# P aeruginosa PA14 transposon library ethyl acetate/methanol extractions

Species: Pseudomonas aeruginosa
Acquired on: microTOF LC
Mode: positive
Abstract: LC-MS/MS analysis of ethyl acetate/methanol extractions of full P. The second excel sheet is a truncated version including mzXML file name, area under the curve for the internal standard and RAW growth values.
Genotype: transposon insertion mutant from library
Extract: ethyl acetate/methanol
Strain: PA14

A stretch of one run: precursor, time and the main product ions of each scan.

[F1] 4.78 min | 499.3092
strong (>30%): 183.1000 211.1347 329.1638 353.2282
medium (5-30%): 169.0487 184.0759 187.0627 191.0590 199.0704 229.1387 276.8990 288.1857 289.2197 330.1492 354.2324 355.2181 357.1880 439.1950 482.2207

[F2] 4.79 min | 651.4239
strong (>30%): 153.1284 171.1395
medium (5-30%): 135.1185 153.0562 154.1362 172.1427 189.1442 221.0827 239.0938 257.1055
weak (<5%): 83.0504 85.0273 95.0858 97.0645 109.0972 111.0426 115.0752 127.0496 129.1270 136.1216 157.0519 175.0741 197.0789 201.0775 215.0817 240.0986 293.1359 365.2223

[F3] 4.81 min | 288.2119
strong (>30%): 175.0645 186.0567 286.1852
medium (5-30%): 146.0621 147.0689 159.0700 174.0555 176.0677 187.0579 188.0713 189.0784
weak (<5%): 130.0618 158.0637 172.0760 190.0833 200.0752 201.0781 202.0893

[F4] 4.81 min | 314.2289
strong (>30%): 159.0692 172.0768 175.0645
medium (5-30%): 130.0654 146.0628 158.0617 160.0742 162.0561 173.0838 174.0579 176.0708 183.0679 184.0769 185.0831 186.0903 188.0698 196.0760 198.0911 200.1048 202.0884 210.0935 211.1015 212.1086 216.1062 224.1060 226.1249 230.1202 296.1994

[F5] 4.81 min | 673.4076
strong (>30%): 315.1071 381.2621 382.2625 503.2446
medium (5-30%): 71.0535 85.0311 155.1326 169.0503 186.8359 197.0698 211.1356 245.0326 263.0341 288.1935 317.1496 333.1167 339.2090 341.1840 357.1944 370.0984 392.1708 457.1945 504.2458 505.2503 527.3195 528.3220 538.6804 670.3914

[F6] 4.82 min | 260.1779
strong (>30%): 146.0643 175.0634
medium (5-30%): 116.0550 117.0665 147.0782 148.0670 156.0469 159.0671 176.0700 186.0535 187.0625 188.0680 200.1148 202.0852 246.1040 258.1785

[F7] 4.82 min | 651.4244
strong (>30%): 153.1280 171.1394
medium (5-30%): 83.0852 109.1030 135.1190 153.0610 154.1306 172.1431 189.1516 201.0730 293.1214
weak (<5%): 69.0692 81.0701 85.0252 95.0874 97.0626 107.0893 129.0559 171.0659 199.1676 213.0802 215.0909 239.0919 257.1070 275.1089

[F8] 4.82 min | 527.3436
strong (>30%): 211.1294 229.1482 381.2552 382.2685
medium (5-30%): 212.1378 216.1017 256.8989 260.1715 261.1664 268.1760 291.0760 302.1295 329.1703 357.1828 358.1956 383.2602 437.1800

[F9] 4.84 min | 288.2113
strong (>30%): 175.0653 186.0579 286.1853
medium (5-30%): 146.0621 147.0689 159.0689 176.0688 187.0588 188.0728 189.0769 200.0733 202.0890
weak (<5%): 174.0584 201.0810 214.0914

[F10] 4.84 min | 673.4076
strong (>30%): 315.1052 381.2607 527.3231
medium (5-30%): 83.0504 161.1439 169.0463 193.1172 211.1357 212.1380 245.0331 316.1057 328.1487 333.1128 359.2055 382.2596 422.2505 423.2727 465.2437 503.2465 505.3939 528.3309 594.6357
weak (<5%): 111.0834 177.0107 187.0539 288.2016 339.1857 529.3134

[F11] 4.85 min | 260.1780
strong (>30%): 175.0669
medium (5-30%): 119.0750 130.0630 146.0646 147.0748 148.0780 159.0712 176.0702 188.0708 189.0789 200.0788 223.1482 243.1633 258.1503

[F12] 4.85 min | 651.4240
strong (>30%): 135.1199 153.1302 171.1401
medium (5-30%): 97.0661 111.1237 153.0541 154.1314 172.1421 189.1446 201.0801 239.0937 275.1159 293.1306
weak (<5%): 69.0691 85.0252 95.0831 107.0894 111.0431 129.0519 136.1201 149.0646 159.0712 171.0602 190.9180 221.0869 257.1118 341.2721 347.2032

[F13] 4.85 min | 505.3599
strong (>30%): 153.1291 171.1383
medium (5-30%): 97.0631 101.0624 109.1018 111.1187 135.1207 136.1216 154.1288 172.1461 260.1581 371.2891
weak (<5%): 83.0853 93.0705 152.9336 165.1083 252.0492 252.2820 339.2873

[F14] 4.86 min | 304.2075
strong (>30%): 159.0742 175.0628 302.2153
medium (5-30%): 104.0508 120.0507 131.0754 134.0621 135.1195 144.0493 146.0606 147.0714 160.0746 162.0568 172.0741 173.0886 174.0887 176.0728 188.0820 202.0853 215.0959 216.0924 259.1618 285.1639 301.2253
weak (<5%): 186.0792 204.0654 209.1040 267.3001

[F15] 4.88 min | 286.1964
strong (>30%): 175.0651 186.0579
medium (5-30%): 146.0620 147.0681 174.0568 176.0700 187.0602 188.0721 189.0769 200.0732 201.0789 202.0866
weak (<5%): 159.0704 214.0847

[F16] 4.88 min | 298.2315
strong (>30%): 159.0695 172.0784 184.0771 185.0856
medium (5-30%): 146.0570 147.0559 158.0622 160.0735 168.0896 173.0806 186.0928 188.0665 198.0984 200.0767 210.0933 296.2067
weak (<5%): 120.0437 130.0735 170.0671 175.0608 176.0791 196.0644 197.0879 199.0688 211.0945 212.1104 216.1018 240.1413

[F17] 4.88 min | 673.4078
strong (>30%): 315.1070 381.2607 503.2490 527.3157
medium (5-30%): 153.1260 162.9207 169.0463 203.0469 211.1323 212.1473 245.1153 274.2010 287.1854 288.1954 302.1187 316.1164 331.1459 333.0938 357.1941 362.2076 382.2685 397.2236 402.2573 476.7941 486.2348 505.2649 528.3162 566.8361

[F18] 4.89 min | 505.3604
strong (>30%): 153.1287 171.1393
medium (5-30%): 107.0861 111.1123 113.0942 135.1183 136.1216 154.1302 172.1431 250.2612 289.1826 354.0178 431.1904
weak (<5%): 83.0504 95.0857 101.0624 109.0972 153.8177 175.0656 207.0353 269.2000 299.1899 379.2902 381.1047

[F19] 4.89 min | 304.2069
strong (>30%): 159.0687 175.0668 302.2132
medium (5-30%): 92.0648 160.0596 162.0575 172.0747 186.0835 187.0975 188.0734 200.0840 202.0828 214.1243 215.1168 230.1239 244.1383 285.1691 301.2361
weak (<5%): 145.0762 147.0637 158.0721 176.0755 201.1170 212.2401 258.1470 270.2126 275.1094 286.1787

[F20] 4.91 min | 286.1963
strong (>30%): 175.0647 186.0575
medium (5-30%): 146.0613 147.0678 174.0563 187.0575 188.0713 200.0735 201.0779 202.0885
weak (<5%): 162.0588 176.0684 189.0770

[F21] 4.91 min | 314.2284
strong (>30%): 146.0618 159.0693 172.0783 175.0644 188.0726 198.0926 312.2253
medium (5-30%): 130.0629 147.0623 158.0608 160.0754 162.0566 173.0844 174.0583 176.0699 183.0680 184.0766 185.0802 186.0816 189.0781 196.0753 199.0934 202.0892 210.0927 216.1027 226.1294 240.1426 296.2060

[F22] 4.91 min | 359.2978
strong (>30%): 135.1206 153.1281
medium (5-30%): 69.0696 70.0738 73.0280 79.0555 85.0663 93.0704 95.0857 97.0660 100.9663 109.0971 111.1156 113.0060 136.1215 171.1431 172.1379 189.0554 257.0931
weak (<5%): 250.0293

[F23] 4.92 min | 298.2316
strong (>30%): 159.0696 172.0757 184.0779
medium (5-30%): 145.0543 160.0723 168.0804 173.0797 183.0687 185.0838 186.0917 188.0685 198.0955 210.0943 211.1016 296.1991
weak (<5%): 69.0691 130.0688 164.8544 167.0796 169.0793 170.0648 174.0802 181.0872 199.0972 201.0988 202.0753 212.1100 226.1286

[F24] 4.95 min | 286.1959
strong (>30%): 175.0636 186.0570
medium (5-30%): 146.0602 147.0694 174.0545 176.0677 187.0586 188.0721 189.0747 200.0729 202.0875
weak (<5%): 158.0616 159.0679 184.0835 201.0751 214.0859

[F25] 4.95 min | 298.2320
strong (>30%): 159.0691 172.0783 184.0775 185.0850 186.0893
medium (5-30%): 158.0673 160.0724 168.0814 173.0860 183.0743 198.0938 210.0948 211.1033 214.1230 296.2066
weak (<5%): 130.0632 131.0755 145.0511 146.0678 169.0906 171.0587 174.0890 176.0775 187.0900 188.1147 199.1066 224.1112 227.0885

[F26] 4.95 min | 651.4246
strong (>30%): 153.1293 171.1398
medium (5-30%): 111.0468 135.1174 154.1317 172.1416 189.1501 201.0737 239.0932 275.1145 293.1293
weak (<5%): 69.0708 71.0483 95.0869 107.0850 111.1143 117.0530 125.0994 129.0618 136.1243 147.0683 159.0614 181.1587 183.0638 240.0923 257.1038 341.2689 514.4044

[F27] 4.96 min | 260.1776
strong (>30%): 175.0634 188.0711
medium (5-30%): 146.0641 147.0663 157.0840 160.0617 172.0765 174.0553 176.0624 177.0872 178.1235 183.0657 185.0806 186.0494 187.0629 189.0821 200.0791 258.1585 258.3010

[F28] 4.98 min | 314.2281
strong (>30%): 146.0598 159.0710 175.0643 188.0710
medium (5-30%): 147.0656 158.0609 160.0744 162.0589 172.0761 174.0566 176.0696 184.0755 185.0835 186.0651 189.0764 198.0937 199.0982 200.0752 202.0882 212.1030 312.2294
weak (<5%): 132.0460 170.0613 173.0817 183.0697 196.0735 216.1051 254.1524

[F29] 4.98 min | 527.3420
strong (>30%): 211.1333 357.1848 381.2603
medium (5-30%): 169.0434 171.0998 184.1454 186.0619 187.0718 188.0757 212.1328 263.0349 263.1072 287.1212 302.2190 314.2142 316.2285 329.1547 337.1583 352.0545 357.3363 358.1846 382.2696 383.0242 393.3088 419.1921 509.3144 525.2965
weak (<5%): 525.4086

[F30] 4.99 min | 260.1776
strong (>30%): 159.0650 175.0617 188.0729
medium (5-30%): 144.0420 146.0580 147.0700 162.0517 172.0766 176.0602 183.0917 184.0762 187.0543 189.0774 200.0703 258.1476
